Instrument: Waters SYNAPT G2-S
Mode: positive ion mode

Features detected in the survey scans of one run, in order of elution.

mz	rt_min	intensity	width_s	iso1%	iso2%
420.975	21.72	1.2e2	7	-	-
181.169	21.72	1.2e2	17	-	-
833.245	21.73	3.5e2	7	-	-
367.022	21.73	3.1e2	11	-	-
107.009	21.73	1.4e2	28	-	-
612.171	21.73	1.2e2	6	-	-
271.167	21.75	2.1e2	27	-	-
245.018	21.75	1.7e2	10	-	-
516.538	21.75	1.3e2	53	-	-
487.508	21.77	2.9e2	7	-	-
268.034	21.77	2.2e2	5	-	-
302.020	21.77	2.1e2	17	-	-
257.962	21.77	1.7e2	7	-	-
100.971	21.77	1.4e2	15	-	-
399.972	21.77	1.3e2	17	-	-
711.206	21.80	3.1e2	12	-	-
359.239	21.80	2.2e2	18	-	-
836.231	21.80	1.6e2	11	-	-
209.172	21.81	1.6e2	6	-	-
126.999	21.81	1.4e2	8	-	-
257.966	21.83	2.5e2	22	-	-
139.123	21.83	2.1e2	11	-	-
384.997	21.83	1.9e2	17	-	-
802.238	21.83	1.3e2	20	-	-
202.067	21.83	1.3e2	13	-	-
262.982	21.85	3.2e2	16	-	-
101.020	21.85	2.5e2	25	-	-
207.124	21.85	1.7e2	14	-	-
460.477	21.85	1.2e2	6	-	-
751.222	21.87	3.0e2	20	-	-
693.179	21.87	2.3e2	7	-	-
550.620	21.87	2.3e2	16	-	-
116.986	21.87	1.7e2	5	-	-
149.022	21.87	1.6e2	6	-	-
779.148	21.87	1.2e2	14	-	-
759.228	21.90	3.4e2	10	-	-
612.179	21.90	2.2e2	30	-	-
762.212	21.90	1.8e2	16	-	-
801.241	21.92	2.1e2	16	-	-
324.984	21.92	2.1e2	17	-	-
125.019	21.92	2.0e2	13	-	-
356.963	21.92	1.4e2	14	-	-
835.234	21.93	2.5e2	26	-	-
280.096	21.93	2.2e2	29	-	-
300.023	21.93	1.5e2	26	-	-
157.133	21.93	1.2e2	7	-	-
326.376	21.95	3.6e2	20	21	-
241.271	21.95	2.5e2	12	-	-
761.221	21.97	3.3e2	11	-	-
323.990	21.97	2.8e2	32	-	-
243.987	21.97	1.4e2	20	-	-
369.016	21.97	1.4e2	29	-	-
286.337	21.97	1.3e2	18	-	-
241.001	21.97	1.3e2	4	-	-
663.453	21.97	1.2e2	24	-	-
406.991	21.97	1.2e2	17	-	-
799.247	21.99	3.5e2	16	-	-
404.987	21.99	2.1e2	14	-	-
244.021	21.99	1.5e2	21	-	-
181.168	21.99	1.4e2	16	-	-
836.236	22.00	2.1e2	8	-	-
420.968	22.00	1.9e2	15	-	-
306.302	22.00	1.8e2	11	-	-
389.013	22.00	1.6e2	4	-	-
405.991	22.00	1.3e2	10	-	-
127.025	22.00	1.2e2	13	-	-
103.075	22.02	2.4e2	8	-	-
100.024	22.02	2.1e2	20	-	-
368.020	22.02	1.3e2	10	-	-
309.009	22.04	3.0e2	28	-	-
308.013	22.04	2.6e2	15	-	-
143.019	22.04	2.1e2	7	-	-
389.394	22.04	1.2e2	14	-	-
550.625	22.07	3.6e2	24	-	-
230.139	22.07	3.5e2	6	-	-
369.019	22.07	2.4e2	9	-	-
209.173	22.07	1.7e2	6	-	-
133.064	22.08	3.4e2	15	-	-
184.993	22.08	1.5e2	19	-	-
158.013	22.10	2.7e2	11	-	-
200.971	22.10	1.8e2	10	-	-
413.265	22.10	1.6e2	19	-	-
283.169	22.10	1.3e2	15	-	-
681.491	22.10	1.2e2	16	-	-
266.035	22.12	3.5e2	3	-	-
203.062	22.12	1.9e2	23	-	-
209.152	22.12	1.6e2	15	-	-
240.004	22.12	1.2e2	7	-	-
102.010	22.13	3.2e2	5	-	-
384.992	22.13	1.7e2	7	-	-
217.101	22.13	1.4e2	7	-	-
384.001	22.15	1.9e2	14	-	-
687.206	22.15	1.7e2	22	-	-
389.008	22.15	1.5e2	9	-	-
385.001	22.15	1.4e2	9	-	-
536.167	22.15	1.2e2	7	-	-
260.956	22.17	1.7e2	20	-	-
400.977	22.17	1.3e2	5	-	-
160.044	22.17	1.3e2	12	-	-
194.154	22.19	4.1e2	17	-	-
308.009	22.19	2.7e2	15	-	-
224.025	22.19	2.0e2	38	-	-
481.976	22.19	1.2e2	7	-	-
688.195	22.19	1.2e2	13	-	-
171.149	22.20	2.2e2	36	-	-
257.965	22.20	2.2e2	15	-	-
229.003	22.20	1.5e2	19	-	-
753.209	22.20	1.3e2	9	-	-
169.133	22.22	2.5e2	19	-	-
762.214	22.22	2.2e2	14	-	-
126.999	22.22	2.0e2	10	-	-
309.006	22.22	1.9e2	9	-	-
685.215	22.22	1.5e2	10	-	-
570.593	22.24	1.9e2	15	-	-
340.988	22.24	1.4e2	11	-	-
329.004	22.24	1.4e2	11	-	-
175.131	22.25	1.7e2	16	-	-
348.324	22.27	2.9e2	11	-	-
230.247	22.27	2.2e2	7	-	-
399.248	22.27	2.0e2	15	-	-
213.113	22.27	1.7e2	29	-	-
761.217	22.29	3.4e2	15	-	-
271.165	22.29	1.8e2	8	-	-
703.505	22.29	1.4e2	11	-	-
693.178	22.31	3.7e2	24	-	-
404.990	22.31	3.1e2	15	-	-
202.066	22.31	1.4e2	21	-	-
306.305	22.33	2.5e2	32	-	-
258.278	22.35	2.3e2	21	-	-
247.167	22.35	1.6e2	13	-	-
207.124	22.35	1.3e2	25	-	-
614.473	22.35	1.2e2	6	-	-
126.029	22.35	1.2e2	10	-	-
550.618	22.37	2.9e2	8	-	-
102.968	22.37	2.7e2	16	-	-
686.213	22.37	1.6e2	13	-	-
302.022	22.37	1.5e2	8	-	-
212.236	22.39	3.2e2	14	-	-
612.183	22.39	2.0e2	24	-	-
752.221	22.39	2.0e2	10	-	-
181.170	22.39	1.7e2	13	-	-
399.974	22.39	1.6e2	19	-	-
199.180	22.40	2.4e2	16	-	-
225.024	22.40	1.6e2	23	-	-
324.986	22.42	2.6e2	37	-	-
301.015	22.42	2.5e2	15	-	-
335.339	22.42	2.0e2	7	-	-
123.041	22.42	1.7e2	10	-	-
355.067	22.42	1.3e2	10	-	-
228.010	22.44	3.0e2	13	-	-
215.125	22.44	1.5e2	9	-	-
127.025	22.44	1.4e2	10	-	-
436.941	22.44	1.4e2	7	-	-
663.442	22.44	1.3e2	9	-	-
306.310	22.45	2.2e2	11	-	-
309.007	22.45	1.7e2	5	-	-
693.167	22.45	1.2e2	16	-	-
243.022	22.47	3.2e2	17	-	-
129.103	22.47	2.4e2	20	-	-
260.957	22.47	1.6e2	7	-	-
340.982	22.47	1.2e2	10	-	-
273.165	22.47	1.2e2	14	-	-
799.243	22.49	3.2e2	17	78	-
384.997	22.49	2.9e2	16	-	-
399.246	22.49	2.4e2	8	-	-
759.207	22.51	3.0e2	8	-	-
611.188	22.51	2.9e2	25	-	-
687.189	22.51	2.1e2	23	-	-
761.206	22.51	1.8e2	17	-	-
612.174	22.52	2.2e2	23	-	-
835.244	22.52	1.5e2	22	-	-
224.027	22.52	1.3e2	14	-	-
245.015	22.52	1.2e2	9	-	-
268.034	22.54	3.1e2	5	-	-
280.979	22.54	2.1e2	7	-	-
516.537	22.54	1.8e2	13	-	-
758.229	22.56	4.4e2	14	-	-
610.174	22.56	2.1e2	7	-	-
101.022	22.56	1.7e2	8	-	-
332.306	22.56	1.6e2	14	-	-
762.221	22.56	1.2e2	21	-	-
536.164	22.57	3.0e2	12	-	-
383.999	22.57	2.2e2	12	-	-
420.964	22.57	2.2e2	19	-	-
230.247	22.57	1.7e2	12	-	-
711.202	22.60	2.7e2	21	42	-
103.006	22.60	2.4e2	8	-	-
344.980	22.60	1.9e2	16	-	-
354.281	22.62	4.0e2	16	-	-
752.234	22.62	3.0e2	22	-	-
836.243	22.62	1.6e2	8	-	-
281.051	22.62	1.2e2	18	-	-
104.992	22.64	4.1e2	15	-	-
271.167	22.64	2.2e2	9	-	-
400.978	22.64	1.7e2	13	-	-
570.451	22.64	1.4e2	16	-	-
688.195	22.64	1.2e2	8	-	-
133.063	22.65	2.9e2	13	-	-
244.022	22.65	1.2e2	15	-	-
139.123	22.67	2.6e2	21	-	-
398.978	22.67	2.6e2	9	-	-
570.592	22.67	2.1e2	19	-	-
801.247	22.67	1.8e2	28	-	-
268.298	22.69	3.3e2	12	-	-
308.012	22.69	3.0e2	21	-	-
367.022	22.69	2.6e2	8	-	-
369.019	22.69	2.2e2	6	-	-
244.018	22.69	1.8e2	40	-	-
245.017	22.71	2.6e2	6	-	-
801.239	22.71	2.1e2	9	-	-
465.000	22.71	1.9e2	32	-	-
688.207	22.71	1.2e2	13	-	-
760.224	22.72	3.9e2	6	-	-
404.993	22.72	3.0e2	19	-	-
835.234	22.72	2.5e2	16	-	-
614.482	22.72	1.6e2	8	-	-
711.207	22.76	2.8e2	31	-	-
388.391	22.76	2.7e2	10	-	-
189.114	22.76	1.7e2	15	-	-
516.541	22.76	1.6e2	13	-	-
301.018	22.77	4.1e2	43	-	-
833.228	22.77	3.5e2	16	-	-
257.969	22.77	2.4e2	20	-	-
752.223	22.77	2.3e2	9	-	-
262.986	22.77	2.0e2	12	-	-
149.024	22.77	1.7e2	28	-	-
687.197	22.79	3.3e2	28	59	-
280.096	22.79	3.1e2	30	-	-
239.151	22.79	1.4e2	8	-	-
694.177	22.79	1.3e2	26	-	-
258.281	22.79	1.2e2	8	-	-
551.623	22.79	1.2e2	10	-	-
402.406	22.81	1.3e2	6	-	-
280.978	22.83	1.7e2	8	-	-
126.030	22.83	1.3e2	10	-	-
348.324	22.84	2.1e2	7	-	-
761.224	22.84	1.6e2	7	-	-
659.481	22.84	1.5e2	9	-	-
230.248	22.87	2.3e2	18	-	-
102.010	22.87	2.2e2	6	-	-
300.024	22.87	1.7e2	10	-	-
413.263	22.87	1.6e2	13	-	-
368.423	22.87	1.4e2	13	-	-
125.107	22.87	1.4e2	22	-	-
389.017	22.87	1.4e2	10	-	-
141.050	22.87	1.3e2	8	-	-
760.204	22.89	3.6e2	12	-	-
306.305	22.89	3.0e2	7	-	-
166.098	22.89	1.3e2	20	-	-
102.969	22.91	3.0e2	13	-	-
612.173	22.91	2.1e2	16	-	-
214.954	22.92	2.7e2	12	-	-
340.985	22.92	1.5e2	19	-	-
836.226	22.92	1.2e2	19	-	-
253.144	22.92	1.2e2	6	-	-
359.239	22.94	2.1e2	15	-	-
369.014	22.94	2.0e2	7	-	-
399.249	22.96	2.6e2	6	-	-
161.041	22.96	2.5e2	6	-	-
281.049	22.96	1.3e2	19	-	-
231.123	22.96	1.2e2	8	-	-
103.075	22.97	2.5e2	6	-	-
170.065	22.97	1.2e2	14	-	-
217.107	22.99	1.6e2	9	-	-
570.459	22.99	1.4e2	7	-	-
751.226	23.01	3.8e2	20	-	-
354.282	23.01	2.5e2	10	27	-
658.504	23.01	1.4e2	14	-	-
414.954	23.01	1.2e2	15	-	-
247.166	23.01	1.2e2	19	-	-
832.223	23.03	2.2e2	9	-	-
611.189	23.03	1.5e2	4	-	-
273.166	23.03	1.3e2	10	-	-
258.279	23.03	1.2e2	9	-	-
686.192	23.04	4.3e2	11	-	-
761.213	23.04	3.2e2	6	-	-
389.016	23.04	2.0e2	6	-	-
245.021	23.04	1.8e2	9	-	-
184.996	23.06	2.0e2	27	-	-
203.061	23.06	1.4e2	24	-	-
257.968	23.06	1.4e2	10	-	-
200.971	23.06	1.2e2	9	-	-
406.988	23.08	1.5e2	12	-	-
834.223	23.09	2.7e2	10	50	-
759.207	23.11	3.4e2	8	-	-
125.019	23.11	2.9e2	7	-	-
405.992	23.11	1.7e2	7	-	-
165.050	23.14	2.9e2	6	-	-
800.239	23.14	2.7e2	8	-	-
389.012	23.14	2.2e2	5	-	-
688.198	23.14	2.0e2	14	-	-
348.328	23.14	1.2e2	7	-	-
487.507	23.16	4.1e2	8	-	-
309.010	23.16	2.9e2	21	-	-
367.022	23.16	2.6e2	8	-	-
160.046	23.16	1.9e2	49	-	-
244.981	23.16	1.8e2	23	-	-
711.206	23.17	3.9e2	21	-	-
156.966	23.17	2.1e2	6	-	-
346.309	23.17	2.0e2	17	-	-
694.176	23.17	1.6e2	6	-	-
404.990	23.19	2.9e2	7	-	-
551.630	23.19	2.5e2	12	-	-
100.024	23.19	1.8e2	9	-	-
180.977	23.21	3.0e2	19	-	-
832.250	23.21	2.9e2	12	-	-
375.212	23.21	2.7e2	21	-	-
306.305	23.21	2.6e2	16	-	-
213.112	23.21	2.1e2	9	-	-
659.981	23.21	1.8e2	13	-	-
802.244	23.21	1.6e2	10	-	-
324.993	23.21	1.6e2	12	-	-
360.955	23.21	1.4e2	18	-	-
752.229	23.23	3.5e2	7	-	-
169.133	23.23	2.4e2	11	-	-
258.278	23.23	2.1e2	6	-	-
187.125	23.23	1.7e2	11	-	-
465.004	23.23	1.4e2	8	-	-
182.999	23.24	3.9e2	19	-	-
323.989	23.24	3.2e2	5	-	-
170.128	23.24	2.7e2	24	-	-
181.170	23.24	2.2e2	33	-	-
715.158	23.24	1.5e2	28	-	-
268.032	23.24	1.4e2	11	-	-
126.030	23.24	1.3e2	13	-	-
212.236	23.26	3.6e2	14	-	-
258.997	23.26	3.0e2	18	-	-
367.018	23.26	2.8e2	14	-	-
125.107	23.26	2.3e2	6	-	-
384.000	23.26	1.9e2	38	-	-
224.025	23.26	1.9e2	14	-	-
207.125	23.26	1.8e2	9	-	-
413.266	23.26	1.5e2	24	-	-
550.626	23.28	4.3e2	19	-	-
611.181	23.28	3.0e2	16	-	-
348.324	23.28	2.2e2	14	-	-
369.022	23.28	1.7e2	15	-	-
257.970	23.28	1.5e2	9	-	-
123.041	23.28	1.5e2	21	-	-
226.184	23.28	1.2e2	14	-	-
834.243	23.29	3.5e2	7	-	-
693.180	23.29	2.8e2	6	52	-
241.271	23.29	2.6e2	22	-	-
516.539	23.29	2.2e2	26	-	-
245.019	23.29	1.6e2	15	-	-
300.023	23.29	1.4e2	16	-	-
278.950	23.29	1.4e2	10	-	-
326.378	23.31	3.2e2	17	-	-
404.984	23.31	2.8e2	8	-	-
721.503	23.31	1.4e2	5	-	-
269.303	23.31	1.4e2	15	-	-
192.137	23.31	1.3e2	5	-	-
496.418	23.31	1.2e2	8	-	-
481.979	23.31	1.2e2	4	-	-
833.220	23.33	2.4e2	4	-	-
217.101	23.33	1.9e2	8	-	-
257.964	23.33	1.4e2	13	-	-
799.246	23.35	3.7e2	29	-	-
536.167	23.35	1.8e2	5	-	-
344.981	23.35	1.4e2	23	-	-
148.089	23.35	1.4e2	6	-	-
436.940	23.35	1.3e2	12	-	-
760.228	23.36	2.9e2	6	-	-
753.230	23.36	2.2e2	12	-	-
464.997	23.36	1.8e2	18	-	-
199.179	23.36	1.7e2	19	-	-
614.485	23.36	1.6e2	11	-	-
209.154	23.36	1.5e2	22	-	-
170.067	23.36	1.3e2	7	-	-
267.038	23.38	2.4e2	10	-	-
324.988	23.38	2.3e2	29	-	-
398.980	23.38	2.0e2	13	-	-
149.023	23.38	1.4e2	24	-	-
761.212	23.41	3.7e2	19	-	-
165.113	23.41	3.1e2	6	-	-
835.235	23.41	2.9e2	15	50	-
399.250	23.41	1.9e2	18	-	-
348.327	23.41	1.3e2	7	-	-
133.064	23.43	2.9e2	7	-	-
402.409	23.43	1.7e2	21	-	-
800.246	23.44	3.5e2	40	-	-
711.196	23.44	2.1e2	9	-	-
482.404	23.44	1.4e2	12	-	-
526.427	23.44	1.4e2	6	-	-
280.979	23.48	1.3e2	12	-	-
262.982	23.49	2.9e2	7	-	-
175.132	23.49	2.6e2	6	-	-
148.087	23.49	2.0e2	52	-	-
802.231	23.49	1.3e2	9	-	-
257.968	23.49	1.2e2	15	-	-
125.019	23.51	2.2e2	19	-	-
399.246	23.51	1.7e2	11	-	-
688.196	23.51	1.5e2	25	-	-
225.022	23.53	2.5e2	20	-	-
348.324	23.53	1.4e2	12	-	-
800.234	23.55	1.8e2	6	-	-
340.992	23.56	2.0e2	5	-	-
280.095	23.58	2.6e2	6	-	-
367.016	23.58	1.8e2	13	-	-
181.169	23.58	1.7e2	37	-	-
